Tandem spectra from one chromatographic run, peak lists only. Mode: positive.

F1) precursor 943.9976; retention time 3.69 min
129.0466 = 18, 228.1157 = 20, 494.1104 = 23, 501.0194 = 26, 515.0859 = 20, 611.9716 = 17, 638.8239 = 29, 692.9247 = 17, 693.9864 = 16, 711.7825 = 22, 829.1784 = 15, 889.8801 = 17, 890.9536 = 13, 943.9965 = 100

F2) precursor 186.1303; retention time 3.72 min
75.0284 = 28, 99.9844 = 16, 127.0549 = 19, 128.0911 = 17, 142.0847 = 21, 145.0950 = 16, 145.9297 = 12, 163.1131 = 100, 164.1123 = 7, 181.9534 = 14

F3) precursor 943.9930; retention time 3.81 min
236.9018 = 29, 254.1355 = 21, 337.1587 = 24, 361.8741 = 26, 462.1428 = 18, 593.0228 = 33, 609.0209 = 15, 641.2057 = 15, 744.1014 = 17, 807.9950 = 19, 865.9934 = 26, 926.1126 = 17, 930.8730 = 17, 944.0000 = 100

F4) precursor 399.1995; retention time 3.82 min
115.9570 = 23, 172.8857 = 6, 218.1538 = 16, 269.1267 = 16, 269.9173 = 31, 271.0131 = 18, 313.1711 = 14, 337.1567 = 100, 346.8610 = 14, 366.9991 = 20, 374.0126 = 17, 395.1407 = 14, 399.1973 = 13

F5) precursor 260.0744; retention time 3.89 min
111.0505 = 19, 117.0513 = 11, 167.0127 = 50, 184.0391 = 17, 185.0307 = 23, 187.0358 = 25, 235.9520 = 15, 236.9538 = 17, 245.1337 = 12, 258.0762 = 71, 260.0707 = 100

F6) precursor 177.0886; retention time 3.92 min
96.0528 = 8, 121.0506 = 18, 123.0438 = 3, 134.9681 = 8, 157.9995 = 12, 177.0903 = 100

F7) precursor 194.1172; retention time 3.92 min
150.0816 = 27, 152.9604 = 17, 194.1149 = 100

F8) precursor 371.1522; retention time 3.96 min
123.0771 = 6, 133.0860 = 40, 147.0728 = 7, 153.0091 = 7, 163.0763 = 4, 164.1050 = 37, 165.0756 = 10, 167.1091 = 5, 187.0765 = 7, 192.1137 = 19, 265.2168 = 7, 288.9931 = 5, 353.3298 = 5, 371.1524 = 100

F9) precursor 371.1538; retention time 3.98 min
133.0878 = 15, 164.0830 = 7, 164.1069 = 31, 165.0837 = 11, 165.1080 = 6, 179.1439 = 7, 192.0988 = 6, 269.1478 = 8, 280.1487 = 6, 329.9195 = 8, 336.0944 = 5, 369.1851 = 7, 369.2166 = 10, 371.1530 = 100

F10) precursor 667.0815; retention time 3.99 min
291.9368 = 11, 310.9955 = 7, 333.9429 = 8, 344.9422 = 8, 347.9219 = 11, 375.8944 = 11, 478.9809 = 18, 501.0459 = 7, 540.0077 = 10, 573.0134 = 12, 606.0414 = 14, 622.0257 = 100, 623.0556 = 14, 623.4478 = 9

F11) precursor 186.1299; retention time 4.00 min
75.0264 = 16, 109.9641 = 8, 117.9813 = 12, 127.0891 = 23, 128.9515 = 9, 142.0815 = 10, 145.1028 = 58, 162.9245 = 8, 163.1137 = 66, 164.1150 = 11, 169.0835 = 13, 181.1300 = 11, 181.9580 = 25, 186.1288 = 100

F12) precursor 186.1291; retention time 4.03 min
127.0959 = 23, 145.1124 = 30, 145.9571 = 11, 163.1149 = 100, 164.1127 = 17, 166.9564 = 20, 170.0911 = 21

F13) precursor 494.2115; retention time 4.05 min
120.0812 = 30, 120.1435 = 3, 121.0824 = 3, 144.1021 = 3, 188.0193 = 5, 263.1734 = 5, 278.9306 = 3, 291.1665 = 6, 317.1285 = 3, 318.1385 = 4, 350.8637 = 5, 365.1747 = 4, 492.3200 = 5, 494.2114 = 100

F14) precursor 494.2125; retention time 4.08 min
120.0812 = 53, 172.1008 = 33, 224.9253 = 19, 239.0980 = 29, 263.1772 = 25, 291.0903 = 16, 321.9546 = 12, 324.8090 = 14, 364.0420 = 13, 393.1372 = 14, 415.2172 = 14, 491.3170 = 41, 492.3195 = 21, 494.2090 = 100

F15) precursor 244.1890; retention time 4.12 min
95.0840 = 4, 98.0600 = 5, 107.0868 = 5, 143.1288 = 5, 173.1305 = 9, 180.1755 = 11, 182.1538 = 5, 183.0979 = 4, 226.1778 = 100, 227.1587 = 7, 227.1881 = 12, 228.1651 = 5, 228.1835 = 6, 244.1927 = 7

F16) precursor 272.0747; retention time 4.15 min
81.0320 = 21, 98.0409 = 17, 132.0626 = 26, 167.0157 = 50, 177.1709 = 17, 197.1140 = 15, 204.1021 = 25, 222.9124 = 20, 246.0139 = 15, 252.0656 = 23, 252.0891 = 15, 254.0757 = 15, 270.0758 = 16, 272.0753 = 100

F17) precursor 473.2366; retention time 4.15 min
117.0913 = 32, 178.0968 = 23, 185.0091 = 22, 236.9869 = 24, 262.1544 = 20, 358.0313 = 33, 383.2005 = 21, 410.8423 = 20, 430.2363 = 24, 443.2197 = 19, 444.2733 = 22, 445.2134 = 24, 455.2587 = 18, 473.2337 = 100

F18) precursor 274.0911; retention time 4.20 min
103.0533 = 18, 121.1042 = 17, 131.0730 = 17, 157.0144 = 16, 167.0159 = 38, 179.9216 = 10, 187.0204 = 26, 190.1233 = 19, 251.0918 = 23, 254.0829 = 10, 255.1947 = 18, 256.9398 = 13, 272.0910 = 19, 274.0884 = 100

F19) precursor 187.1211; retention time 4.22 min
81.0136 = 37, 89.0409 = 24, 108.0573 = 36, 142.0452 = 24, 145.1066 = 36, 145.1323 = 38, 145.9531 = 24, 149.9119 = 27, 158.0947 = 36, 163.1100 = 28, 187.1233 = 100

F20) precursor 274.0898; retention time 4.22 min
100.0583 = 5, 155.1070 = 15, 165.0939 = 20, 167.0159 = 19, 212.0066 = 23, 229.1909 = 14, 231.0646 = 18, 237.1874 = 21, 238.2294 = 22, 250.0264 = 19, 257.2473 = 28, 272.1266 = 21, 274.0858 = 100

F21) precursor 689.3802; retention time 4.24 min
163.0712 = 26, 177.0865 = 100, 207.0958 = 38, 208.0934 = 24, 268.1413 = 19, 283.1483 = 46, 291.1321 = 20, 355.1853 = 20, 386.9641 = 20, 533.3639 = 19, 549.2727 = 46, 593.2949 = 21, 625.3266 = 44, 657.3530 = 32

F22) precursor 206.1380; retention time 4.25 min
138.1435 = 12, 166.9601 = 17, 167.0082 = 10, 183.1497 = 10, 206.1360 = 100

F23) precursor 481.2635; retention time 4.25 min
177.0887 = 84, 178.0931 = 18, 193.1210 = 24, 207.0975 = 100, 253.1402 = 24, 254.1441 = 14, 268.9995 = 17, 283.1505 = 32, 299.0607 = 15, 329.1960 = 25, 359.2019 = 78, 360.2035 = 30, 377.2108 = 14, 422.0114 = 16

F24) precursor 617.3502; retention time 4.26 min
165.0872 = 30, 177.0856 = 38, 195.0977 = 57, 195.1271 = 18, 207.0989 = 62, 269.1422 = 17, 271.1562 = 73, 283.1466 = 38, 285.1638 = 26, 315.1790 = 24, 359.2019 = 37, 521.2825 = 19, 585.3257 = 100, 586.3329 = 26

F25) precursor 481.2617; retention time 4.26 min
99.9855 = 13, 177.0878 = 53, 198.8678 = 16, 207.0997 = 100, 208.0928 = 15, 253.1461 = 37, 267.1178 = 27, 269.0276 = 13, 283.1498 = 41, 329.1871 = 13, 359.2052 = 61, 378.2210 = 15, 416.1543 = 14, 448.1310 = 13

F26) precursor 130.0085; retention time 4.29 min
78.9924 = 69, 86.0193 = 100, 88.9794 = 59, 106.9912 = 50, 130.0065 = 27

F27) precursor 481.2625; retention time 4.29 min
150.0358 = 23, 177.0856 = 26, 178.0962 = 17, 193.1187 = 21, 207.0924 = 55, 283.1512 = 100, 315.1902 = 22, 329.1902 = 20, 347.2081 = 19, 356.1770 = 26, 359.2049 = 71, 360.2183 = 45, 377.2130 = 25, 389.2126 = 23

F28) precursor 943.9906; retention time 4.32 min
140.0700 = 56, 153.0777 = 95, 425.1995 = 67, 482.0410 = 49, 526.0333 = 54, 556.7023 = 67, 585.8286 = 57, 611.3469 = 49, 724.3696 = 47, 775.1199 = 85, 803.8151 = 57, 810.9041 = 80, 813.0022 = 100, 872.8506 = 80

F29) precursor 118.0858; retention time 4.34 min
91.0560 = 13, 118.0853 = 100

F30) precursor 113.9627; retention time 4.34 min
112.9946 = 15, 113.9608 = 24, 114.0628 = 14, 114.0901 = 100, 114.1253 = 3

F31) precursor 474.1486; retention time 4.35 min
157.0827 = 26, 158.9318 = 17, 184.0444 = 43, 223.1282 = 29, 267.0998 = 14, 384.0283 = 24, 395.0016 = 28, 411.9852 = 28, 429.0901 = 100, 429.6533 = 22, 430.1041 = 21, 435.4972 = 30, 440.1499 = 21

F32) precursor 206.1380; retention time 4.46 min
76.0717 = 9, 164.1019 = 14, 184.9700 = 12, 206.1405 = 100

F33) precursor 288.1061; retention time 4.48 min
81.0689 = 7, 167.0160 = 14, 186.1367 = 5, 204.0422 = 6, 204.1385 = 6, 204.9069 = 8, 220.1303 = 11, 221.1365 = 5, 228.1185 = 5, 246.0571 = 5, 266.0925 = 6, 269.0956 = 6, 286.1082 = 8, 288.1035 = 100

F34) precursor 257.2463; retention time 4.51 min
100.9990 = 16, 102.0920 = 34, 167.1394 = 34, 176.1515 = 29, 181.1438 = 15, 200.8664 = 27, 223.0579 = 22, 255.0199 = 35, 257.2451 = 100

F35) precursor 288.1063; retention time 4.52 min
103.0526 = 6, 166.0327 = 4, 167.0152 = 18, 168.0162 = 6, 184.0459 = 11, 185.0443 = 4, 187.1132 = 4, 204.1358 = 12, 220.1374 = 5, 228.1251 = 4, 268.1012 = 13, 271.1912 = 6, 286.1111 = 7, 288.1044 = 100

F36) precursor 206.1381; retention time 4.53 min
205.1195 = 18, 206.1369 = 100

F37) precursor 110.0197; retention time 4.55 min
87.0052 = 100, 90.0109 = 38

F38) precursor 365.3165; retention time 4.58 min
121.0979 = 14, 123.0735 = 19, 173.0176 = 14, 186.8265 = 15, 228.1138 = 15, 245.1175 = 14, 291.1919 = 11, 292.2213 = 31, 299.9739 = 13, 301.8746 = 13, 319.9650 = 11, 341.2252 = 10, 342.0056 = 13, 365.3189 = 100

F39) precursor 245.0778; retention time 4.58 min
102.9767 = 81, 163.9896 = 97, 191.9942 = 77, 215.0663 = 62, 228.1654 = 100

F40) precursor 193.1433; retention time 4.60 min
82.0643 = 3, 83.0718 = 100, 84.0676 = 18, 84.0821 = 34, 114.9572 = 5, 122.0948 = 14, 138.1271 = 68, 175.9866 = 15, 193.1409 = 20

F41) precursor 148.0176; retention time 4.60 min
121.0364 = 62, 130.0075 = 100, 133.0115 = 81

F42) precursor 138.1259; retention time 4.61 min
93.0683 = 8, 96.0818 = 6, 121.0410 = 7, 121.1017 = 11, 133.0777 = 7, 138.1277 = 100

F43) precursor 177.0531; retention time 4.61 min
136.8796 = 19, 149.0221 = 100, 150.0231 = 13, 151.9787 = 18, 169.1114 = 3

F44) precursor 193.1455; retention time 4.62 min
83.0726 = 100, 84.0733 = 36, 93.0677 = 31, 95.0733 = 38, 121.1056 = 29, 124.0762 = 43, 138.1339 = 34, 139.1322 = 41, 176.0287 = 43

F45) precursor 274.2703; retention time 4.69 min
89.0068 = 15, 100.0771 = 11, 157.1102 = 10, 163.0714 = 4, 170.1927 = 10, 188.0647 = 7, 215.1233 = 6, 237.1678 = 14, 254.2583 = 13, 255.2477 = 16, 257.2585 = 11, 264.0722 = 12, 274.2723 = 100

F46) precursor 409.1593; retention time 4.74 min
202.8801 = 47, 210.9951 = 60, 276.1639 = 62, 291.1515 = 55, 307.8336 = 19, 317.1988 = 72, 327.1504 = 22, 333.2239 = 92, 351.1772 = 64, 363.2224 = 100, 372.9178 = 58, 373.1264 = 49, 390.1856 = 68, 407.2388 = 30

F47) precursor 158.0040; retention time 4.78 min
106.9898 = 100, 107.2273 = 12, 116.2433 = 17

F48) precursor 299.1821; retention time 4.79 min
189.1297 = 26, 193.0854 = 19, 200.0350 = 19, 205.0583 = 23, 207.1009 = 15, 255.1981 = 23, 256.1348 = 17, 257.2160 = 16, 257.2519 = 22, 272.1574 = 23, 275.1250 = 24, 280.0543 = 19, 297.2005 = 45, 299.1830 = 100

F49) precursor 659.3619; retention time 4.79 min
177.0876 = 23, 207.0991 = 60, 208.1009 = 23, 253.1364 = 36, 267.1157 = 17, 283.1484 = 100, 294.2540 = 15, 345.1844 = 15, 359.2202 = 15, 360.2204 = 30, 406.7384 = 17, 498.1271 = 17, 614.0243 = 20, 628.3460 = 16

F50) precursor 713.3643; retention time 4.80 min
294.1304 = 24, 337.1579 = 68, 338.1660 = 27, 369.1820 = 49, 381.1173 = 24, 410.2164 = 33, 445.4731 = 25, 458.1867 = 22, 515.5669 = 26, 650.9165 = 20, 651.3170 = 32, 683.3569 = 100, 684.3643 = 22, 713.3682 = 81

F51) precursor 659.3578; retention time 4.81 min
156.9910 = 18, 177.1106 = 23, 207.1000 = 67, 243.9689 = 16, 283.1521 = 100, 284.1515 = 16, 337.3991 = 20, 359.2000 = 42, 401.2243 = 15, 426.2830 = 21, 551.2751 = 15, 552.2831 = 17, 567.3317 = 17, 628.3400 = 32

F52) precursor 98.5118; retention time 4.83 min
87.5024 = 32, 98.5142 = 100

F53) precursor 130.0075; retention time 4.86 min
116.9905 = 89, 130.0060 = 100

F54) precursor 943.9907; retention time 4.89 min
106.0275 = 21, 235.0811 = 15, 261.1051 = 23, 265.0810 = 17, 401.2709 = 15, 426.1213 = 18, 567.9792 = 14, 584.9373 = 17, 591.2622 = 15, 601.3235 = 18, 723.3034 = 17, 833.5530 = 30, 914.9079 = 15, 943.9977 = 100

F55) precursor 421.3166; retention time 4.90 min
209.1302 = 5, 218.1331 = 2, 275.1768 = 5, 292.2048 = 4, 293.1896 = 5, 302.1852 = 11, 376.2576 = 100, 377.2605 = 36, 394.2712 = 3, 421.3150 = 46

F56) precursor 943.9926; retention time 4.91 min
194.1181 = 19, 195.1022 = 15, 298.2095 = 23, 372.8028 = 17, 398.2378 = 60, 399.2405 = 13, 414.2004 = 22, 515.2421 = 15, 570.0621 = 20, 658.9949 = 23, 782.5856 = 18, 806.9611 = 13, 810.5347 = 17, 943.9890 = 100

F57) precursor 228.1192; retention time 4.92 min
112.1371 = 44, 165.0624 = 33, 181.1558 = 29, 191.1772 = 34, 202.1159 = 28, 207.8075 = 17, 208.1091 = 100, 209.1059 = 47, 209.1586 = 48, 211.1340 = 28, 217.1120 = 60, 217.2737 = 10, 228.1192 = 75

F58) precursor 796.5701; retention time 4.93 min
292.2018 = 3, 293.1819 = 4, 302.1827 = 2, 376.2598 = 100, 377.2643 = 31, 378.2654 = 4, 421.3205 = 80, 422.3236 = 23

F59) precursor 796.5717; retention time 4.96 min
103.0727 = 6, 207.0923 = 4, 302.1757 = 4, 362.7608 = 4, 376.2586 = 75, 377.2625 = 18, 394.2727 = 8, 397.7687 = 4, 421.3197 = 100, 422.3243 = 27, 498.8216 = 5, 637.2628 = 5, 738.3494 = 5, 760.9556 = 5

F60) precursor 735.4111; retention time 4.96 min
177.0872 = 61, 207.0955 = 29, 223.1351 = 29, 283.1507 = 100, 284.1562 = 33, 290.2066 = 22, 291.2210 = 35, 316.1436 = 28, 329.1920 = 69, 359.1994 = 61, 398.2624 = 22, 461.2747 = 22, 559.0615 = 25, 674.3852 = 27

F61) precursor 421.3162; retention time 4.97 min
206.1180 = 4, 209.1264 = 3, 265.1760 = 3, 275.1765 = 4, 292.2019 = 14, 293.1831 = 9, 302.1877 = 16, 303.1909 = 8, 313.1592 = 3, 323.2213 = 3, 359.2191 = 3, 376.2586 = 100, 377.2633 = 27, 421.3194 = 36

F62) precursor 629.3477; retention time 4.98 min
178.0929 = 22, 207.0974 = 100, 231.0066 = 27, 253.1434 = 21, 283.1515 = 49, 288.2212 = 20, 294.9343 = 22, 315.1777 = 30, 355.0591 = 20, 422.6881 = 17, 438.1237 = 20, 516.9650 = 17, 549.0903 = 39, 550.4454 = 16

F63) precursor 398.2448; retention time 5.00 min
189.1228 = 14, 210.9393 = 8, 238.1739 = 11, 254.8223 = 10, 268.1053 = 9, 293.1703 = 7, 298.0363 = 10, 317.3576 = 7, 340.1443 = 11, 346.0672 = 11, 351.1639 = 10, 353.1946 = 8, 396.2159 = 13, 398.2417 = 100

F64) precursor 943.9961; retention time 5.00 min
140.0779 = 43, 316.8438 = 18, 320.7943 = 22, 328.1909 = 17, 477.1317 = 25, 515.4061 = 26, 638.6825 = 19, 751.3004 = 18, 770.2560 = 23, 816.9166 = 18, 827.2083 = 19, 844.8978 = 24, 900.4254 = 18, 943.9957 = 100

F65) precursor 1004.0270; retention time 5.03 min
228.1169 = 21, 268.9983 = 25, 342.1838 = 23, 518.8942 = 25, 627.0873 = 18, 649.1566 = 16, 711.9432 = 16, 823.3511 = 14, 901.0709 = 14, 942.2193 = 18, 943.8654 = 14, 943.9886 = 100, 944.9813 = 28, 959.8745 = 21

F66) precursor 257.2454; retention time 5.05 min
163.0038 = 14, 175.1520 = 30, 197.0998 = 26, 197.1513 = 17, 201.1782 = 17, 221.1877 = 32, 257.2446 = 100

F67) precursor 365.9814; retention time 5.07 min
82.9434 = 17, 182.9605 = 16, 209.0231 = 22, 219.0246 = 15, 275.1501 = 30, 285.2831 = 19, 295.2308 = 34, 301.1447 = 17, 305.1482 = 19, 324.1133 = 18, 348.1145 = 19, 351.1359 = 19, 360.0117 = 18, 365.9843 = 100

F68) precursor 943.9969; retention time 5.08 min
207.0955 = 26, 362.0029 = 26, 537.0859 = 17, 569.2879 = 18, 588.6843 = 13, 606.7042 = 21, 679.1454 = 19, 711.9209 = 16, 724.8578 = 16, 803.6860 = 17, 881.9688 = 17, 910.9260 = 26, 930.0979 = 14, 943.9973 = 100

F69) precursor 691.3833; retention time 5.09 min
177.0864 = 54, 207.0977 = 56, 239.1262 = 8, 253.1345 = 8, 283.1524 = 100, 313.1571 = 12, 315.1753 = 29, 316.1698 = 7, 316.1914 = 7, 345.1908 = 44, 346.1897 = 15, 359.1998 = 10, 597.3215 = 6, 660.3611 = 7

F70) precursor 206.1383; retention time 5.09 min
121.0635 = 15, 170.1205 = 16, 182.9909 = 10, 183.9658 = 5, 206.1417 = 100

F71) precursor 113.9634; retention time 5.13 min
113.0700 = 19, 113.9620 = 50, 114.0506 = 8, 114.0908 = 100

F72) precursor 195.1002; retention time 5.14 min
125.9851 = 36, 135.0422 = 37, 167.0702 = 100

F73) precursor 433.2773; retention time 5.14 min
117.9991 = 16, 119.0835 = 44, 177.0881 = 49, 207.1019 = 77, 253.1368 = 43, 283.1501 = 100, 295.1164 = 20, 325.1983 = 35, 329.1947 = 53, 350.1756 = 16, 359.2075 = 23, 401.2527 = 19, 415.2164 = 22, 416.2235 = 21

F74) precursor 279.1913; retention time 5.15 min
95.0876 = 26, 99.0423 = 26, 156.1382 = 26, 196.8635 = 22, 215.1010 = 26, 242.0643 = 36, 243.2090 = 25, 279.1896 = 100

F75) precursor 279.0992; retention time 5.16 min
149.0517 = 3, 172.0413 = 3, 187.0571 = 3, 225.0941 = 3, 225.8366 = 1, 236.9399 = 3, 240.2190 = 2, 243.1186 = 2, 279.0994 = 100

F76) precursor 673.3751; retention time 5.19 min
177.0881 = 74, 207.0974 = 100, 208.1019 = 18, 253.1339 = 13, 283.1519 = 75, 284.1642 = 9, 301.1589 = 7, 359.1684 = 8, 359.2027 = 91, 360.2070 = 13, 364.2010 = 5, 377.2095 = 7, 437.1920 = 13, 673.3797 = 48

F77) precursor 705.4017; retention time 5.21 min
177.0872 = 49, 207.0984 = 73, 208.0997 = 8, 253.1402 = 10, 283.1512 = 95, 284.1557 = 11, 301.1613 = 3, 329.1936 = 3, 359.2036 = 100, 360.2081 = 16, 377.2138 = 15, 673.3773 = 79, 674.3758 = 29, 675.3745 = 8

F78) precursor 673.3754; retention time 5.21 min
152.8861 = 11, 178.0892 = 13, 207.0963 = 86, 226.0779 = 11, 253.1324 = 10, 279.0893 = 10, 283.1461 = 87, 298.1552 = 11, 359.2005 = 100, 377.2173 = 55, 447.9669 = 12, 466.8691 = 11, 611.8543 = 10, 673.3791 = 30

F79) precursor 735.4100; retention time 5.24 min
177.0871 = 85, 207.0993 = 100, 208.1031 = 12, 223.1322 = 14, 283.1522 = 79, 284.1528 = 15, 329.1940 = 13, 359.2064 = 83, 360.2137 = 20, 389.2095 = 14, 627.3327 = 12, 673.3798 = 52, 674.3815 = 17, 703.3830 = 57

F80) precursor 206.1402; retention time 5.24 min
163.9979 = 78, 171.1181 = 42, 183.1478 = 96, 188.1228 = 93, 188.1422 = 100

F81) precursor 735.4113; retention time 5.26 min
177.0879 = 51, 178.0898 = 8, 207.0975 = 97, 208.0982 = 9, 253.1426 = 10, 283.1521 = 82, 284.1532 = 12, 359.2024 = 79, 360.2050 = 19, 377.2210 = 12, 673.3817 = 17, 703.3851 = 100, 704.3901 = 32, 705.3920 = 8

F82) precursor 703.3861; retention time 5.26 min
177.0874 = 81, 207.0983 = 100, 208.1004 = 25, 283.1497 = 67, 311.1245 = 16, 359.2026 = 95, 360.2105 = 19, 364.2122 = 15, 377.2162 = 22, 437.3983 = 19, 505.7236 = 16, 624.0082 = 19, 644.0272 = 20, 703.3890 = 31

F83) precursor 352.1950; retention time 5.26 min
174.9575 = 16, 177.0881 = 100, 197.2314 = 19, 207.0932 = 12, 214.0344 = 22, 223.1231 = 16, 266.9156 = 21, 267.9722 = 20, 283.1575 = 18, 292.8634 = 17, 322.2108 = 13, 323.1403 = 11, 328.1377 = 12, 335.2589 = 14

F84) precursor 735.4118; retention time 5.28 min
177.0897 = 43, 207.0979 = 66, 208.1009 = 8, 253.1444 = 12, 283.1508 = 95, 284.1526 = 12, 359.2026 = 95, 360.2076 = 18, 377.2096 = 18, 390.2209 = 8, 673.3748 = 19, 674.3760 = 8, 703.3853 = 100, 704.3824 = 25

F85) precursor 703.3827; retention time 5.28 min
177.0878 = 100, 207.0975 = 100, 208.1118 = 31, 223.1010 = 48, 283.1490 = 43, 359.2049 = 99, 360.2076 = 37, 360.2672 = 39, 431.1089 = 27, 464.0669 = 28, 631.6471 = 28, 647.2175 = 26, 652.8510 = 26, 659.4788 = 32

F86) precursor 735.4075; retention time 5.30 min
177.0869 = 83, 178.0821 = 18, 207.0963 = 47, 211.0635 = 19, 283.1482 = 36, 359.2071 = 67, 360.1507 = 18, 360.2071 = 32, 673.3774 = 31, 674.3429 = 29, 695.3905 = 23, 703.3768 = 100, 704.4026 = 27, 705.4092 = 23

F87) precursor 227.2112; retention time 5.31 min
127.1107 = 41, 143.0163 = 17, 169.0840 = 19, 172.9771 = 16, 181.1185 = 6, 184.2113 = 100, 185.2195 = 25, 185.9203 = 20, 185.9634 = 19, 203.9989 = 38, 205.1094 = 4, 227.2092 = 52

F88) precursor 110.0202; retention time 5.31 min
82.9927 = 100, 87.0029 = 84, 90.9033 = 97, 91.9058 = 11

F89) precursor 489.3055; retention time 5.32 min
147.1013 = 52, 189.0765 = 32, 192.0890 = 37, 225.1052 = 33, 331.8126 = 29, 364.1769 = 57, 367.9051 = 39, 372.1504 = 46, 396.1801 = 31, 410.1486 = 42, 413.2944 = 34, 444.1203 = 36, 445.0797 = 32, 489.3001 = 100

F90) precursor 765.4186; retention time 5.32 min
103.0733 = 25, 177.0875 = 88, 178.0966 = 49, 207.0987 = 100, 235.1019 = 26, 253.1340 = 27, 283.1512 = 97, 329.1964 = 33, 359.2011 = 89, 360.1990 = 27, 389.2199 = 36, 401.9720 = 23, 675.8056 = 36, 733.3918 = 47

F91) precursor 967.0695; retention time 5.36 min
289.0139 = 8, 433.9440 = 7, 565.0905 = 11, 676.9683 = 8, 678.9692 = 12, 679.0305 = 11, 738.1270 = 10, 789.9787 = 10, 848.5791 = 8, 891.2059 = 9, 908.0778 = 7, 922.0099 = 100, 923.0106 = 25, 924.0133 = 14

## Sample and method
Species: Homo sapiens
Acquired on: maXis
Study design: Saliva from children with severe dental caries and caries-free children was profiled by untargeted LC-MS/MS to check whether small-molecule profiles differ with oral health status. The results were compared with biosynthetic gene clusters predicted from oral metagenomes.
Sample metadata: method: C18 reverse phase, ESI positive, maXis; clinical group: healthy, caries free; extract: methanol-water (4:1); material: saliva; dentition stage: Mixed
Study: Children Saliva
Keywords: Saliva Childhood Caries Health
